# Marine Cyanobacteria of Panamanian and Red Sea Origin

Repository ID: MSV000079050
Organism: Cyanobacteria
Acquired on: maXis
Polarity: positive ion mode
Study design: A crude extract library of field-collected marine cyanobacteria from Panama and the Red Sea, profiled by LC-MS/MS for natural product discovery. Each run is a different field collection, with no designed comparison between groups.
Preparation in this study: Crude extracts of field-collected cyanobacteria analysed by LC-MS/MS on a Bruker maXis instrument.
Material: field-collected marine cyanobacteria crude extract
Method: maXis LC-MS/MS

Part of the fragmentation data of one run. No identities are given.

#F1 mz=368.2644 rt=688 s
strong (>30%): 368.2614
medium (5-30%): 112.0201 127.0385 145.0481 257.1750
weak (<5%): 99.0433 133.0316 146.0507 236.2388 237.2338 254.2474 294.2265 295.2324 340.2304

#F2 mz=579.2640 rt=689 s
strong (>30%): 503.2439 579.2572
medium (5-30%): 292.1529 352.1726 405.2065 420.2337 452.2154 492.2110 492.2534 504.2466 535.2666 536.2720 577.3705 577.4197

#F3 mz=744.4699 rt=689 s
strong (>30%): 740.5259 741.5311 744.4635
medium (5-30%): 254.1527 272.1614 300.1574 318.1638 379.2242 491.3428 564.4955 663.4857 684.4404 686.4838 742.5336

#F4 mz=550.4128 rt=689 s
strong (>30%): 202.1222 248.1279 266.1393
medium (5-30%): 147.1151 174.1283 175.1126 193.1209 220.1323 230.1173 243.1330 249.1311 267.1418 378.2624 379.2682

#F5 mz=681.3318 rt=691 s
strong (>30%): 594.3179 681.3282
medium (5-30%): 140.0533 340.3495 425.0608 493.2567 565.2798 566.2837 579.2921 580.3059 593.3078 595.3212 621.3077 679.2838

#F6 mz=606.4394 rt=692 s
strong (>30%): 606.4362
medium (5-30%): 146.1138 189.1250 190.1210 217.1219 235.1344 258.1494 266.1443 276.1613 277.1634 322.1673 336.1801 434.2858 435.2962

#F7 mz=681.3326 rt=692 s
strong (>30%): 594.3195 681.3286
medium (5-30%): 140.0523 427.0601 493.2586 521.2892 565.2763 575.2632 579.2987 592.2864 593.3105 595.3213 621.3052 679.2827

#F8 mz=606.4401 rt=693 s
strong (>30%): 276.1596 606.4345
medium (5-30%): 146.1160 149.0942 193.1206 217.1218 218.1228 235.1314 258.1481 304.1579 322.1625 336.1793 434.2897 603.4315

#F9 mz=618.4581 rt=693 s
strong (>30%): 390.2457 561.2858
medium (5-30%): 372.2336 373.2352 391.2473 459.2132 460.2243 461.2346 487.2492 533.2525 562.2892 575.2572 593.2838 618.4492

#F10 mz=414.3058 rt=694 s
strong (>30%): 241.2507 414.3035
medium (5-30%): 174.0562 242.2560 301.1384 368.2659 412.0648 412.3571
weak (<5%): 97.0991 106.0724 109.1026 125.1346 155.0405 393.3502

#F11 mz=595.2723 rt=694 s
strong (>30%): 595.2671
medium (5-30%): 181.1910 253.0999 325.1175 326.1228 327.1126 361.0946 523.3113 559.2913 560.2897 561.2908 562.2929 592.4161 593.4029

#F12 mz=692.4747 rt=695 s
strong (>30%): 390.2456 391.2487 692.4711
medium (5-30%): 249.1461 254.9933 372.2357 392.2416 411.0640 459.3074 460.3100 632.4455 689.3748 689.5065 690.3688

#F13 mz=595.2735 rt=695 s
strong (>30%): 325.1173 559.2915 595.2702
medium (5-30%): 327.1177 361.0934 363.0939 523.3129 560.2981 561.2881 562.2949
weak (<5%): 199.2060 289.0658 326.1206 563.2872

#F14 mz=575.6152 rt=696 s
strong (>30%): 111.1157 125.1302 181.1946 199.2077 233.0665 249.0802 251.0769 287.0562 377.0881 557.5991 558.6019 572.3976 573.3984 575.6107

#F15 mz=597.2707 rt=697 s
strong (>30%): 559.2917 595.2696 597.2673
medium (5-30%): 253.0990 325.1184 327.1180 361.0969 363.0914 523.3135 524.3141 560.2968 561.2900 562.2914
weak (<5%): 563.2898

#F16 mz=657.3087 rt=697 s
strong (>30%): 657.3054
weak (<5%): 223.1429 269.1516 274.1442 333.1405 334.1292 353.2020 381.2727 417.2715 487.3116 539.2403 547.3371 585.2816 599.4424

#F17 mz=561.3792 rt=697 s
strong (>30%): 561.3754
medium (5-30%): 111.1172 123.1158 151.1459 179.1041 183.2170 209.1134 237.1122 449.2642 558.4361 558.6031 559.3788 559.4353
weak (<5%): 125.1432

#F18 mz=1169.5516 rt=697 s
strong (>30%): 559.2924 561.2894 595.2686 597.2656 599.2623
medium (5-30%): 523.3141 560.2928 562.2910 563.2898 596.2714 598.2698 600.2693
weak (<5%): 361.0951 363.0950

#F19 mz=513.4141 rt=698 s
strong (>30%): 513.4124
medium (5-30%): 511.3609
weak (<5%): 131.0880 166.0740 194.1505 463.4799 473.3152 487.2531 497.6997 511.2300 511.8223

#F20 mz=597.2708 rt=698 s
strong (>30%): 325.1181 561.2916 595.2685 597.2672
medium (5-30%): 253.0929 326.1225 327.1162 361.0936 363.0967 523.3150 525.3133 559.2911 560.2925 562.2914

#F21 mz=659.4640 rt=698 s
strong (>30%): 659.4589
medium (5-30%): 223.1432 269.1502 333.1429 334.1246 417.2670 465.3308 547.3314 599.4340 600.4389 657.3024
weak (<5%): 353.2092 357.2495 487.3169

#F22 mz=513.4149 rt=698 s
strong (>30%): 513.4114
medium (5-30%): 511.3585
weak (<5%): 278.1495 329.2174 414.2743 469.4477 479.2480 486.3324 510.2480

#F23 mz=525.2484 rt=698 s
strong (>30%): 487.2694 489.2674 523.2463 525.2428
medium (5-30%): 249.0798 253.0954 267.0894 269.0871 451.2948 452.2965 453.2907 488.2727 490.2738 491.2617

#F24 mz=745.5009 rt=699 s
strong (>30%): 745.4962
medium (5-30%): 140.0482 249.1559 277.1531 295.1606 296.1709 318.1696 379.2151 461.2287 551.3635 663.4928 664.4987 685.4705 686.4764

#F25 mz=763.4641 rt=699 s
strong (>30%): 203.1530 759.5764 760.4887 760.5784 761.4984 763.4620
medium (5-30%): 184.0696 219.0975 259.0988 283.1159 323.1135 593.3288 703.4417 761.5675

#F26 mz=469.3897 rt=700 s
strong (>30%): 469.3855
weak (<5%): 179.1200 199.1055 388.7164 426.3251 467.3421

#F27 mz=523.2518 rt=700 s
strong (>30%): 487.2694 489.2681 523.2487
medium (5-30%): 149.1322 199.2102 251.0791 253.0988 291.0667 451.2976 452.2984 453.2910 488.2764 490.2768 521.3741

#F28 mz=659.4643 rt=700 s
strong (>30%): 659.4603
medium (5-30%): 223.1425 251.1408 269.1476 331.1943 443.3207 465.3335 599.4366
weak (<5%): 333.1431 353.2029 417.2722 419.2685 487.3048 657.4459

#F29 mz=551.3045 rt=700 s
strong (>30%): 551.3022
medium (5-30%): 435.2184 450.2395 451.2409 477.2613 478.2731 494.2609 495.2708 496.2755 507.2780 521.2864 522.3010 523.3035 524.3110

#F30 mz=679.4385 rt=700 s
strong (>30%): 677.4235 677.4944 679.4352
medium (5-30%): 140.0517 193.0859 217.0873 233.0787 239.0891 261.0754 279.0855 505.2763 617.4039 618.4092 619.4142

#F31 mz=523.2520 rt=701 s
strong (>30%): 487.2718 489.2696 523.2462
medium (5-30%): 253.0959 267.0900 269.0856 451.2935 452.3026 488.2755 490.2753 491.2649 521.4980
weak (<5%): 231.0696 521.3839

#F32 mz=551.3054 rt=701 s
strong (>30%): 551.3013
medium (5-30%): 435.2159 436.2191 450.2397 522.2974 523.3065 524.3071
weak (<5%): 407.2250 421.2462 436.2525 451.2462 477.2643 478.2623 496.2781

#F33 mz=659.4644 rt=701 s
strong (>30%): 659.4584
medium (5-30%): 223.1434 224.1410 269.1504 335.1938 353.2059 354.2079 381.2734 443.3202 444.3195 465.3294 577.4606 599.4409 600.4402

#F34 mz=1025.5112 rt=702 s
strong (>30%): 451.2924 487.2703 489.2678 523.2485 525.2443 527.2445
medium (5-30%): 267.0928 452.2950 453.2935 488.2703 490.2706 524.2473 526.2507 527.3495

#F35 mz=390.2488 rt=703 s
strong (>30%): 105.0699 388.2284 388.3572
medium (5-30%): 149.0216
weak (<5%): 103.0574 106.0718 122.0958 123.0990 140.0553 167.0354 324.9338 365.9036 388.0832 388.4320

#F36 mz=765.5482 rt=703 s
strong (>30%): 146.1167 765.5461
medium (5-30%): 147.1198 203.1544 237.1086 255.2284 259.0938 265.1077 281.0990 283.1151 287.0951 323.1072 633.3080 763.4638

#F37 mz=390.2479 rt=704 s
strong (>30%): 388.2274 388.3576
medium (5-30%): 105.0706 106.0727 122.0947 149.0224
weak (<5%): 103.0565 121.0262 123.0991 230.0358 239.8573 284.2923 368.7192

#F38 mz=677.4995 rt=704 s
strong (>30%): 677.4949
medium (5-30%): 233.0795 239.0900 251.0916 674.4613 675.4652
weak (<5%): 140.0519 187.0757 221.0775 237.0763 257.0970 279.0860 505.2773 617.4047

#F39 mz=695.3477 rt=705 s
strong (>30%): 594.3179 695.3443
medium (5-30%): 372.2346 390.2477 391.2440 493.2597 521.2927 565.2755 576.2644 579.2954 580.2977 593.3099 595.3221 649.3032

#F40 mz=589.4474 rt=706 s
strong (>30%): 503.2438 549.2864 589.4420
medium (5-30%): 420.2310 421.2316 488.2194 504.2444 521.2930 550.2836 565.2803 586.2833
weak (<5%): 479.2622 505.2199 587.2902

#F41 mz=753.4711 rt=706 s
strong (>30%): 388.2271
medium (5-30%): 389.2322 390.2281 578.5093
weak (<5%): 140.0581 212.0934 235.1312 302.1805 579.5158 585.2965 697.4692 750.5591 751.5502 753.4619

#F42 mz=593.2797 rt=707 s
strong (>30%): 503.2442 593.2765
medium (5-30%): 420.2281 504.2464 549.2860 550.2888 591.3856
weak (<5%): 421.2358 449.2704 475.2490 505.2452 521.2898 565.2775 590.4458

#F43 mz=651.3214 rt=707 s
strong (>30%): 578.2873 651.3168
medium (5-30%): 463.2100 477.2274 478.2265 561.2844 579.2916 649.3388
weak (<5%): 435.2188 562.2880 565.2704 580.2932 623.2794 633.3091

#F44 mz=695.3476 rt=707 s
strong (>30%): 594.3186 695.3422
medium (5-30%): 390.2434 493.2626 494.2594 565.2798 575.2581 576.2693 579.2985 593.3090 595.3237 621.3016 692.4710 693.4723

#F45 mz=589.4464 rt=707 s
strong (>30%): 503.2440 549.2838 589.4440
medium (5-30%): 420.2321 421.2364 492.2180 504.2461 521.2888 550.2865 565.2770
weak (<5%): 177.0871 449.2675 488.2258 505.2213

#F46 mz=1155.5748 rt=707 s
strong (>30%): 563.3018 564.3037
medium (5-30%): 562.2941 565.3042 593.2773
weak (<5%): 217.0810 562.9350 563.7068 565.2525 566.3112 591.3891 595.2802 615.2578 616.2579

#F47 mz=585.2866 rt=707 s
strong (>30%): 177.0900 193.1219 381.2610 441.3228 442.3262 463.2938 513.3737 585.2799
medium (5-30%): 139.0772 161.0736 193.0506 207.0579 309.1310 469.3514

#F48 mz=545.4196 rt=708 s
strong (>30%): 545.4177
medium (5-30%): 245.1314 543.3686
weak (<5%): 119.0820 142.0547 155.0618 171.0615 232.1188 293.1328 419.2787 420.2763 526.4815 529.4788 539.3252

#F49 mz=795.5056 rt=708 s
strong (>30%): 795.5004
medium (5-30%): 146.1150 153.1642 184.0722 257.2501 313.2780 491.2606 492.2613 493.2724 543.2906 545.3084 656.4101 793.5053 793.5795

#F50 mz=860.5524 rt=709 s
strong (>30%): 858.5341 860.5472
medium (5-30%): 252.1338 275.1230 314.1721 332.1895 333.1881 360.1806 378.1917 379.1900 418.1866 800.5236 801.5304 804.5246

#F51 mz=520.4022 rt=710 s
strong (>30%): 520.3997
medium (5-30%): 149.0954 190.1214 191.1063 250.1430 251.1501 278.1395 296.1493
weak (<5%): 107.0814 181.1200 208.0636 232.1315 260.1288 408.2720

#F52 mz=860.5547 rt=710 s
strong (>30%): 858.5339 860.5478
medium (5-30%): 314.1735 321.1320 332.1867 343.1647 360.1856 372.1754 378.1944 688.3958 798.5022 799.5124 800.5344 801.5287

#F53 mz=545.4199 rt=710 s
strong (>30%): 545.4163
medium (5-30%): 293.1368 543.3856
weak (<5%): 121.0655 142.0638 145.1086 200.0916 275.7136 333.1686 393.2983 419.2775 420.2846 543.2706 543.4346

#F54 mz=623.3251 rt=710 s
strong (>30%): 577.2769 623.3207
medium (5-30%): 407.2210 420.2304 422.2303 476.2176 549.2797 550.2787 578.2854 579.2892 595.3256 620.7749 621.2916
weak (<5%): 610.8129

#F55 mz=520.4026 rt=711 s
strong (>30%): 250.1433 520.3998
medium (5-30%): 140.0510 149.0954 163.1114 191.1077 219.0998 232.1299 251.1487 278.1404 296.1516 408.2679
weak (<5%): 190.1203 208.1305

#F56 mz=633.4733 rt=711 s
strong (>30%): 633.4681
medium (5-30%): 390.2413 561.2858
weak (<5%): 140.0518 171.0620 376.2297 377.2238 391.2515 461.2233 507.3308 562.2896 577.4553 630.4577 631.4229

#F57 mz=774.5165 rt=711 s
strong (>30%): 772.4939 774.5115
medium (5-30%): 249.1102 277.1083 288.1566 295.1158 306.1699 334.1626 335.1712 602.3580 714.4905
weak (<5%): 336.1670 658.4241 712.4870

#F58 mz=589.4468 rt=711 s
strong (>30%): 213.0751 589.4430
medium (5-30%): 149.0572 167.0711 177.0540 193.0506 195.0630 287.1462 307.2617 479.2639 503.2466 533.3804
weak (<5%): 294.1353 587.4236

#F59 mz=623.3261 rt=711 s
strong (>30%): 549.2836 577.2777 578.2852 623.3223
medium (5-30%): 262.2651 407.2214 408.2200 476.2096 478.2215 522.2736 550.2856 579.2839 603.5958 620.4156

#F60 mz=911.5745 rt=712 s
strong (>30%): 415.1745 471.2364 527.2997 693.3581 749.4223 911.5679
medium (5-30%): 259.1660 441.2978 563.2217 581.2457 637.2993 675.3438 731.4149 805.4839

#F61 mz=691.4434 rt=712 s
strong (>30%): 205.0851 251.0916 691.4388
medium (5-30%): 223.0950 233.0802 252.0949 269.1031 407.1689 519.2913 520.2930 579.3107 631.4178 632.4188 688.4719

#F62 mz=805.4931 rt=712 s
strong (>30%): 163.1115 415.1732 471.2410 527.2982 528.3022 637.2990 693.3661 694.3715
medium (5-30%): 365.1945 472.2375 581.2339 638.3082 675.3490 731.4148

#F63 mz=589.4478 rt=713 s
strong (>30%): 589.4432
medium (5-30%): 111.0409 213.0732
weak (<5%): 149.0616 165.0531 195.0656 211.0573 304.2563 367.1406 399.2715 461.2393 463.3051 479.2548 587.4225

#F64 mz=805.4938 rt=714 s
strong (>30%): 163.1117 415.1747 416.1819 471.2365 527.2991 637.2991 675.3510 693.3603
medium (5-30%): 528.3043 563.2223 638.3013 694.3655 731.4091 805.5013

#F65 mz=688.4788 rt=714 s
strong (>30%): 205.0844 233.0803 251.0907 688.4736
medium (5-30%): 223.0963 252.0946 269.1026 325.1627 519.2906 576.3513 579.3126 631.4156 632.4233 686.4602

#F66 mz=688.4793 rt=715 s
strong (>30%): 205.0849 233.0808 251.0915 269.1017 631.4152 688.4733
medium (5-30%): 223.0981 252.0943 325.1628 459.2703 519.2888 576.3519 579.3194 686.4611

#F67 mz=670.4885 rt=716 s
strong (>30%): 205.0870 251.0906 269.1038 325.1643 381.2256 390.2465
medium (5-30%): 177.0888 187.0776 189.0885 233.0824 326.1719 391.2520 438.2961 610.4623

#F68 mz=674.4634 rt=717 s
strong (>30%): 674.4619
medium (5-30%): 140.0540 208.1346 293.1720 294.1345 325.1683 327.1763 372.2342 390.2417 391.2574 425.0617 477.3118 671.4631 672.4573

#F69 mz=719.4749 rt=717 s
strong (>30%): 719.4700
medium (5-30%): 165.1245 221.0812 227.0818 284.2933 380.2527 477.2158 551.2772 577.5180 589.3282 590.3450 607.3407 608.3422 717.5321

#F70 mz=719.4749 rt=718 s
strong (>30%): 719.4692
medium (5-30%): 220.0921 335.2187 380.2580 381.2546 390.2479 425.1643 595.4286 607.3541 608.3552 645.3976 716.5140 716.5690 717.4696

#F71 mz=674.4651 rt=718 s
strong (>30%): 140.0539 425.0649 559.2664 674.4585
medium (5-30%): 183.0600 270.1051 293.1694 294.1319 325.1669 326.1636 388.2227 421.2598 671.2596 672.2664

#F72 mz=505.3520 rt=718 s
strong (>30%): 502.3890 505.3523
medium (5-30%): 104.9991 123.1160 208.1240 295.2649 339.1134 375.1989 410.8883 449.2320 477.2281 502.3474 502.4303 503.3639

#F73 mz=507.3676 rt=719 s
strong (>30%): 507.3651
medium (5-30%): 226.1432 310.8364 458.3559 505.3499 505.4248
weak (<5%): 177.1162 201.1568 245.1533 284.8197 339.1501 368.6901 385.8598 490.8247

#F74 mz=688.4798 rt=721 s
strong (>30%): 688.4752
medium (5-30%): 205.0864 233.0796 244.1330 251.0910 262.1441 269.1013 308.1480 516.3253 517.3307 576.3508 628.4529 629.4551 686.4575

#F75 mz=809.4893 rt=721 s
strong (>30%): 611.2863 809.4830
medium (5-30%): 146.1169 538.2574 539.2531 565.2781 566.2962 567.2964 568.3076 612.2834 736.4473 765.5029 805.4918 807.5298

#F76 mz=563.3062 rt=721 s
strong (>30%): 561.3086 563.3014
medium (5-30%): 259.1385 327.1341 447.2270 449.2701 517.2999 521.2700 525.3362 526.3362 527.3297 535.2865 560.4348 561.3978

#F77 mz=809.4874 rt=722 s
strong (>30%): 611.2863 809.4832
medium (5-30%): 146.1191 149.1347 537.2476 538.2557 565.2791 567.2926 568.3111 569.3090 612.2910 763.4700 805.5114 807.5287

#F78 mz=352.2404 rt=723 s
strong (>30%): 282.1584 352.2356
medium (5-30%): 110.0602 184.0727 212.0829 263.1541 283.1617 310.3174 350.1846
weak (<5%): 282.2097

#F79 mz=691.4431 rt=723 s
strong (>30%): 251.0922 688.4756 689.4812 691.4390
medium (5-30%): 205.0861 223.0969 233.0797 244.1329 308.1475 516.3264 517.3323 519.2927 628.4539 631.4144

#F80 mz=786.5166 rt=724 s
strong (>30%): 786.5112
medium (5-30%): 237.2224 254.1516 300.1602 310.1448 318.1680 319.1720 346.1638 364.1728 555.2666 614.3639 705.5341 727.5234 728.5238

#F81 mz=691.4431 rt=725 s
strong (>30%): 251.0922 593.2750 688.4742 689.4800 691.4390
medium (5-30%): 205.0866 233.0808 308.1470 503.2458 549.2820 576.3456 594.2791 628.4559 632.4362

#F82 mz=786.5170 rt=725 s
strong (>30%): 786.5118
medium (5-30%): 282.1471 300.1600 318.1688 328.1534 346.1626 364.1754 614.3595 726.4928
weak (<5%): 272.1613 347.1641 615.3665 727.5045 728.5221

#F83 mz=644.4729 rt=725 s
strong (>30%): 390.2469
medium (5-30%): 358.2201 372.2372 388.2336 389.2403 391.2481 392.2476 644.4706
weak (<5%): 97.0109 140.0519 141.0371 224.1105 356.2000 373.2379

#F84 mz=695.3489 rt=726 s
strong (>30%): 593.2766 695.3447
medium (5-30%): 503.2441 504.2454 549.2870 550.2874 575.2629 594.2786 595.2829 649.2999
weak (<5%): 390.2455 551.2903 576.2681 693.4686

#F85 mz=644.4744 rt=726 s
strong (>30%): 390.2456
medium (5-30%): 358.2197 372.2347 388.2319 391.2484 392.2474
weak (<5%): 97.0092 159.1135 288.1822 359.2211 373.2351 389.2324 393.2463 644.4661

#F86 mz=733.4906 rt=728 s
strong (>30%): 733.4828
medium (5-30%): 189.0939 191.0721 253.0707 337.0880 449.2146 561.3402 562.3423 563.3406 621.3531 673.4565 674.4639 730.5257 731.5240

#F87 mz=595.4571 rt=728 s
strong (>30%): 595.4520
medium (5-30%): 107.0515 192.1346 262.1104 264.1250 282.1305 313.2047 336.2551 338.1955 339.1950 518.3118 592.2984 592.3815 593.4570

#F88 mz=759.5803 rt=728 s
strong (>30%): 759.5757
medium (5-30%): 301.1337 346.1617 364.1735 420.2318 455.7623 535.3248 633.2976 647.4442 648.4478 756.5087 757.3921 757.5746 757.6290

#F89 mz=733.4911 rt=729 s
strong (>30%): 733.4844
medium (5-30%): 181.0489 253.0678 279.0866 390.2437 561.3408 562.3406 603.3492 621.3718 673.4702 730.5210 731.5237
weak (<5%): 188.1095 622.3555

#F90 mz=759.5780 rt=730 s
strong (>30%): 647.4456 759.5759
medium (5-30%): 364.1807 420.2326 532.3662 535.2692 535.3253 559.2726 592.3759 634.3261 647.5181 648.4554 757.3813 757.5964

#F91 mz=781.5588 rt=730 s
strong (>30%): 254.1549 300.1591 318.1678 346.1648 726.4916
medium (5-30%): 328.1560 364.1734 374.2332 420.2342 554.3444 614.3597 727.4880 779.5466 781.5585
